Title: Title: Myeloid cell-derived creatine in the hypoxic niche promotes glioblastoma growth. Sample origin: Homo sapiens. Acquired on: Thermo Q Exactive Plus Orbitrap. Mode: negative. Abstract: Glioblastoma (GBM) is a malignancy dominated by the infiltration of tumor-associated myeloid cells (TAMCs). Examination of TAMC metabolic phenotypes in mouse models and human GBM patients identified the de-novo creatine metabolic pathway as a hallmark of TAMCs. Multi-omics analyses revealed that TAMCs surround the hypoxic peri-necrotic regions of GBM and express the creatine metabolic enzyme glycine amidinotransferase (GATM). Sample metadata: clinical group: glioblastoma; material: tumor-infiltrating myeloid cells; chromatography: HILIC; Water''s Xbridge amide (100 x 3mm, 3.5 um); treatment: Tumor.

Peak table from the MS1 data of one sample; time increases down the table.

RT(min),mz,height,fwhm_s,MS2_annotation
17.56,61.9882,8.6e5,18,
17.66,114.0560,1.0e6,14,
17.69,89.0246,4.7e6,14,
17.69,60.0171,3.5e6,44,
17.69,96.9695,2.6e6,8,
17.69,92.0346,2.6e6,30,
17.69,88.0406,2.1e6,34,
17.69,61.9882,8.3e5,6,
17.80,116.0717,1.3e6,22,C5H10NO2-
17.86,130.0874,1.7e6,14,C6H12NO2-
17.96,89.0246,4.6e6,8,
17.96,128.0353,9.2e5,10,
17.96,119.0179,2.4e5,10,
18.00,98.9667,5.6e5,105,
18.03,119.0306,2.0e5,38,
18.10,130.0874,1.6e6,12,
18.13,61.9883,9.5e5,16,
18.20,96.9696,2.4e6,10,
18.20,119.0310,1.9e5,26,
18.23,60.0171,3.3e6,20,
18.23,116.0717,1.2e6,20,C5H10NO2-
18.27,92.0346,2.7e6,18,
18.27,130.0874,1.5e6,10,C6H12NO2-
18.40,88.0406,1.6e6,20,
18.43,130.0874,1.5e6,20,C6H12NO2-
18.43,120.0383,1.3e6,58,
18.43,61.9883,1.1e6,12,
18.43,128.0354,8.9e5,30,
18.50,96.9696,2.6e6,16,
18.56,60.0171,3.3e6,18,
18.63,92.0346,2.9e6,18,
18.63,61.0181,1.8e6,8,
18.63,98.9667,6.2e5,22,
18.73,116.0718,1.0e6,8,C5H10NO2-
18.73,128.0354,9.8e5,26,
18.80,98.9667,5.8e5,8,
18.80,119.0172,2.7e5,36,
18.87,89.0247,5.8e6,68,
18.87,92.0346,3.1e6,14,
